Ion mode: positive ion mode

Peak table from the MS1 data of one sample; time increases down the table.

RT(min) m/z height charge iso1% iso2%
1.94 336.069 1.4e4 - - -
1.94 367.151 9.7e3 1 17 -
1.94 440.087 2.3e3 2 47 -
1.96 116.052 2.6e3 - - -
1.96 271.913 2.3e3 - - -
1.96 459.599 2.0e3 - - -
1.96 239.966 4.5e3 - - -
1.96 240.102 4.2e3 - - -
1.96 355.938 3.0e3 - - -
1.96 146.975 2.7e3 - - -
1.96 262.083 2.5e3 - - -
1.96 112.008 2.4e3 - - -
1.97 488.235 1.2e4 1 19 -
1.97 263.596 4.1e3 - - -
1.97 346.964 2.8e3 - - -
1.97 347.213 2.4e3 - - -
1.97 189.960 2.2e3 - - -
1.98 574.131 1.3e4 1 24 -
1.98 306.543 9.1e3 2 24 -
1.98 310.127 4.0e3 - - -
1.98 315.546 4.0e3 - - -
1.98 314.536 3.0e3 - - -
1.98 552.735 2.7e3 2 50 -
1.98 489.234 2.3e3 - - -
1.98 590.124 6.9e3 - - -
1.98 452.092 2.7e3 - - -
1.98 465.702 2.3e3 - - -
1.98 460.092 2.2e3 - - -
1.99 256.174 3.0e3 - - -
1.99 487.236 2.9e3 - - -
1.99 305.083 2.7e3 - - -
1.99 520.213 2.4e3 2 48 -
1.99 460.099 2.1e3 - - -
1.99 509.218 3.4e3 2 55 -
2.00 112.006 2.7e3 - - -
2.01 308.954 2.0e3 - - -
2.01 236.073 8.0e3 - - -
2.01 364.876 3.9e3 - - -
2.01 172.955 2.1e3 - - -
2.02 188.921 1.1e4 - - -
